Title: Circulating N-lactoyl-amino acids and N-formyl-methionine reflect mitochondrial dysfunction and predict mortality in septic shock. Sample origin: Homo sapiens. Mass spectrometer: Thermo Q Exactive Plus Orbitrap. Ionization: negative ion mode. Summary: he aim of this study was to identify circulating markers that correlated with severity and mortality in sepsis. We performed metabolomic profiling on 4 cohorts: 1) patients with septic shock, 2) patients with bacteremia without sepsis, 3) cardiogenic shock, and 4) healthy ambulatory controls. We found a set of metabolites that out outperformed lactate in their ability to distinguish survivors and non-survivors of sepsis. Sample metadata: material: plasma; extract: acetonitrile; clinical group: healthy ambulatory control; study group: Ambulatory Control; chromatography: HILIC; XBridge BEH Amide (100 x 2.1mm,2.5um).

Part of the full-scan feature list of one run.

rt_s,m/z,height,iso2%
486,413.023,2.8e4,-
487,145.062,5.7e5,-
487,195.051,2.8e5,-
487,293.064,2.6e5,-
487,189.125,1.2e5,-
487,132.080,5.7e4,-
487,565.292,4.8e4,-
487,209.081,3.3e4,-
487,398.124,3.3e4,-
487,221.031,3.1e4,-
488,145.103,1.7e5,-
488,128.035,1.1e5,-
488,325.162,1.1e5,-
488,107.046,8.2e4,-
488,423.195,7.3e4,-
488,127.051,4.7e4,-
488,197.093,4.6e4,-
488,115.921,4.2e4,-
488,461.151,3.9e4,-
488,173.028,3.3e4,-
488,149.055,2.8e4,-
490,159.114,5.4e5,-
490,341.192,2.9e5,-
490,230.076,1.3e5,-
490,173.094,3.5e4,-
491,313.186,2.6e5,-
491,313.090,1.2e5,-
491,118.051,1.1e5,-
491,267.094,1.0e5,-
491,168.078,9.2e4,-
491,131.046,7.2e4,-
491,361.111,4.7e4,-
491,241.086,4.5e4,-
491,397.041,3.7e4,-
491,343.100,3.4e4,-
491,247.166,2.9e4,-
492,185.091,2.4e5,-
492,293.176,1.8e5,-
492,265.057,1.6e5,-
492,299.170,9.4e4,-
492,331.182,8.3e4,-
492,331.100,6.1e4,-
492,309.105,5.5e4,-
492,112.015,3.9e4,-
492,391.108,3.8e4,-
492,505.199,3.5e4,-
492,143.082,3.3e4,-
492,181.072,3.1e4,-
492,153.031,3.0e4,-
493,229.081,6.2e4,-
493,186.077,4.6e4,-
493,105.019,4.1e4,-
493,349.097,4.0e4,-
493,145.158,3.6e4,-
494,227.102,3.1e5,-
494,203.057,4.9e4,-
494,243.075,3.7e4,-
494,145.051,3.5e4,-
494,251.042,2.9e4,-
496,155.046,7.1e4,-
497,347.060,6.3e4,-
497,216.135,3.1e4,-
498,228.105,2.8e4,-
506,191.011,3.7e4,-
507,295.005,2.9e4,-
510,286.974,4.0e4,-
514,455.007,2.9e4,-
516,328.985,7.0e4,-
518,278.001,4.2e4,-
521,190.932,3.7e4,-
521,411.043,3.3e4,-
524,91.030,1.8e5,-
534,190.932,4.8e4,-
534,191.032,3.8e4,-
536,200.955,4.3e4,-
538,191.011,1.0e5,-
538,255.881,2.9e4,-
541,193.024,2.0e5,-
541,425.998,1.5e5,-
541,294.994,9.5e4,-
541,174.041,6.6e4,-
541,461.965,6.1e4,-
541,343.973,5.9e4,-
541,209.030,5.5e4,-
541,465.991,4.5e4,-
542,200.986,1.3e5,-
542,508.001,7.1e4,-
542,191.107,5.7e4,-
543,710.979,3.5e4,-
543,583.913,2.8e4,-
545,300.005,3.4e4,-
545,567.939,3.3e4,-
545,688.997,3.0e4,-
546,342.000,5.2e5,-
546,543.968,3.1e4,-
547,190.036,1.2e5,-
549,485.936,5.7e4,-
549,590.005,3.5e4,-
550,191.011,1.0e5,-
550,205.035,3.3e4,-
551,78.959,4.9e5,-
553,116.929,7.4e5,-
553,273.891,4.3e4,-
554,463.954,9.9e4,-
554,112.012,5.4e4,-
556,191.027,8.1e4,-
562,191.011,9.4e4,-
566,191.108,4.7e4,-
571,190.934,4.3e4,-
579,344.959,3.7e4,-
580,77.016,4.3e4,-
583,380.935,4.8e4,-
583,118.918,4.4e4,-
583,118.952,4.1e4,-
587,282.958,1.6e5,-
592,410.988,2.8e4,-
601,91.030,1.5e5,-
612,91.030,1.5e5,-
619,91.030,1.5e5,-
619,247.990,5.4e4,-
621,260.976,1.8e5,-
622,298.932,9.4e4,-
633,91.030,1.4e5,-
638,446.964,2.9e4,-
642,91.030,1.4e5,-
647,345.015,5.4e4,-
651,360.935,3.0e4,-
662,364.961,7.6e4,-
668,116.929,7.6e5,-
668,278.932,4.3e4,-
671,191.108,2.9e4,-
672,305.023,1.0e5,-
672,191.011,4.6e4,-
676,122.025,7.6e4,-
676,141.013,3.4e4,-
678,256.950,4.2e4,-
679,178.973,4.5e5,-
679,91.030,1.3e5,-
679,216.929,8.7e4,-
683,246.950,4.1e4,-
684,198.918,3.0e4,-
686,122.025,7.9e4,-
688,387.027,4.1e4,-
690,174.947,2.7e5,-
695,156.991,5.1e5,-
708,91.030,1.2e5,-
709,194.947,6.7e4,-
711,191.109,3.2e4,-
713,191.012,5.2e4,-
727,191.012,5.8e4,-
730,156.991,4.7e5,-
732,190.932,3.3e4,-
741,91.030,1.1e5,-
744,191.011,5.6e4,-
753,130.061,3.0e4,-
756,252.925,8.2e4,-
757,191.107,3.5e4,-
758,191.013,4.8e4,-
760,91.030,1.0e5,-
766,176.936,3.3e4,-
769,116.972,3.7e4,-
773,91.030,9.9e4,-
785,116.973,3.6e4,-
785,191.013,3.1e4,-
789,135.030,6.2e4,-
794,116.972,3.2e4,-
799,194.897,3.1e4,-
805,99.926,9.9e4,-
806,195.914,3.1e4,-
808,91.030,1.1e5,-
810,143.916,1.9e5,-
810,273.891,1.6e5,-
810,116.973,3.2e4,-
810,194.897,2.9e4,-
818,274.891,3.0e4,-
819,255.881,6.5e4,-
819,191.012,3.8e4,-
822,191.013,3.2e4,-
824,234.914,5.9e4,-
824,270.889,4.3e4,-
826,135.030,6.4e4,-
827,351.870,3.5e4,-
828,117.929,3.9e5,-
828,118.927,9.2e4,-
830,196.904,2.1e5,-
830,351.859,3.4e4,-
830,194.915,3.2e4,-
831,197.903,3.0e4,-
832,118.933,2.9e4,-
834,192.911,2.7e5,-
834,114.934,1.7e5,-
834,273.883,1.7e5,-
834,284.920,6.7e4,-
835,91.030,1.1e5,-
836,234.922,7.3e4,-
839,350.861,1.5e5,-
839,274.881,8.0e4,-
839,234.976,6.3e4,-
839,352.858,3.1e4,-
840,428.838,3.0e4,-
843,292.946,1.9e5,-
843,91.030,1.1e5,-
843,196.910,6.7e4,-
843,214.969,2.9e4,-
845,232.925,6.8e5,-
845,90.010,1.2e5,-
845,233.978,5.9e4,-
845,132.020,5.7e4,-
847,248.974,1.4e5,-
847,199.007,1.0e5,-
847,370.869,6.0e4,-
847,293.945,3.4e4,-
848,293.176,3.7e5,-
848,467.141,4.7e4,-
848,364.889,4.5e4,-
848,172.951,3.9e4,-
853,265.148,1.1e5,-
853,199.171,5.8e4,-
855,75.009,2.6e5,-
855,325.185,1.6e5,-
855,311.169,1.4e5,-
855,87.020,1.1e5,-
855,227.202,9.1e4,-
855,241.218,7.1e4,-
855,117.056,4.8e4,-
855,297.153,3.8e4,-
855,271.228,3.1e4,-
855,297.244,3.1e4,-
855,299.260,2.9e4,-
856,91.030,3.7e5,-
856,130.041,9.1e4,-
856,116.025,6.0e4,-
856,281.249,5.9e4,-
856,339.200,5.9e4,-
856,164.012,3.9e4,-
856,171.103,3.5e4,-
857,118.041,1.3e5,-
857,220.971,1.2e5,-
857,122.025,1.0e5,-
857,352.213,1.0e5,-
857,129.056,1.0e5,-
857,174.962,9.2e4,-
857,120.057,8.7e4,-
857,134.047,7.3e4,-
857,124.040,7.1e4,-
857,142.041,7.0e4,-
857,144.057,6.6e4,-
857,156.998,5.4e4,-
857,132.057,5.3e4,-
857,235.122,4.9e4,-
857,222.968,4.6e4,-
859,304.928,1.2e5,-
859,244.961,1.1e5,-
859,157.052,4.2e4,-
859,156.057,3.7e4,-
859,108.021,3.6e4,-
859,292.192,3.4e4,-
859,156.005,3.3e4,-
859,117.046,3.3e4,-
859,221.155,3.0e4,-
860,227.005,4.7e5,7
860,228.005,4.5e4,-
860,128.045,4.1e4,-
860,172.063,3.1e4,-
861,167.983,9.0e4,-
861,100.004,6.2e4,-
862,285.990,7.0e4,-
862,168.981,5.8e4,-
864,232.979,6.3e5,-
864,156.001,7.4e4,-
864,391.289,5.6e4,-
864,305.927,2.8e4,-
866,328.985,4.0e4,-
868,313.931,9.4e4,-
870,136.991,5.1e4,-
870,351.013,3.1e4,-
872,196.984,3.5e4,-
873,118.918,1.3e5,-
873,286.974,3.4e4,-
876,220.945,6.1e4,-
877,246.981,1.3e5,-
877,336.964,4.3e4,-
877,330.990,2.8e4,-
878,278.001,4.0e4,-
880,116.973,7.6e4,-
880,262.955,6.8e4,-
880,216.854,2.9e4,-
881,73.030,5.6e5,-
881,204.971,1.1e5,-
881,248.987,6.6e4,-
881,172.951,4.2e4,-
882,236.953,1.3e5,-
882,314.929,5.3e4,-
882,102.064,5.2e4,-
885,374.328,6.9e4,-
886,196.994,7.3e5,-
886,174.955,4.0e5,-
886,119.035,3.5e5,-
886,233.924,1.1e5,-
886,313.053,9.0e4,-
886,167.021,5.4e4,-
886,334.939,3.4e4,-
887,292.892,2.1e5,-
887,221.031,8.0e4,-
887,198.991,5.0e4,-
887,136.936,3.0e4,-
890,310.902,2.8e5,-
890,197.994,7.2e4,-
890,311.902,5.6e4,-
890,276.943,4.0e4,-
891,173.958,6.3e5,-
891,254.961,2.2e5,-
891,256.962,1.1e5,-
891,155.947,9.7e4,-
891,348.935,6.2e4,-
891,293.891,4.8e4,-
891,474.843,4.2e4,-
891,294.889,3.2e4,-
893,156.944,5.8e4,-
893,77.016,2.8e4,-
894,87.045,1.4e5,-
894,116.973,8.2e4,-
894,184.995,3.8e4,-
894,312.899,3.7e4,-
895,250.982,1.1e5,-
895,270.958,2.9e4,-
895,417.906,2.9e4,-
897,210.932,5.1e5,-
897,343.995,2.8e5,-
897,179.038,1.8e5,-
897,252.979,4.8e4,-
897,257.016,4.3e4,-
897,172.952,3.8e4,-
898,336.899,4.0e5,13
898,300.968,1.4e5,-
898,209.934,1.3e5,-
898,288.909,1.1e5,-
898,122.025,1.1e5,-
898,418.902,1.0e5,17
898,396.866,5.3e4,-
898,211.932,4.7e4,-
898,287.912,4.7e4,-
898,414.876,4.7e4,-
898,186.077,4.3e4,-
898,440.885,3.8e4,-
898,178.984,3.4e4,-
898,212.929,3.0e4,-
898,187.061,3.0e4,-
899,286.912,2.6e5,-
899,299.972,4.2e4,-
899,270.935,3.5e4,-
899,268.131,3.4e4,-
899,310.141,3.2e4,-
901,258.921,4.3e5,-
901,276.932,2.0e5,-
901,340.924,1.6e5,-
901,335.903,9.1e4,-
901,360.935,4.2e4,-
901,172.966,3.6e4,-
901,295.086,3.5e4,-
902,156.013,1.2e5,-
902,197.093,6.7e4,-
902,145.062,4.6e4,-
902,280.958,3.0e4,-
902,356.899,2.9e4,-
903,235.954,2.0e5,-
903,259.921,7.2e4,-
903,144.067,5.3e4,-
903,260.918,4.6e4,-
903,197.958,2.9e4,-
905,176.984,1.1e5,-
905,171.067,4.4e4,-
906,198.955,1.1e5,-
906,116.973,9.9e4,-
906,180.952,4.5e4,-
906,164.978,4.4e4,-
906,380.906,3.5e4,-
906,137.996,3.1e4,-
907,222.991,7.8e4,-
907,124.002,7.2e4,-
907,304.994,2.8e4,-
909,257.925,1.1e5,-
910,182.989,9.2e4,-
910,301.968,3.4e4,-
911,91.030,3.2e5,-
912,194.940,5.5e4,-
914,118.970,3.2e4,-
915,100.946,3.2e4,-
915,220.887,2.9e4,-
916,275.936,5.0e4,-
916,78.919,2.9e4,-
918,102.038,8.1e4,-
918,311.169,7.7e4,-
918,339.928,5.0e4,-
918,227.202,4.0e4,-
918,116.934,4.0e4,-
918,358.881,3.3e4,-
918,297.153,2.9e4,-
918,265.148,2.8e4,-
919,255.233,3.5e5,-
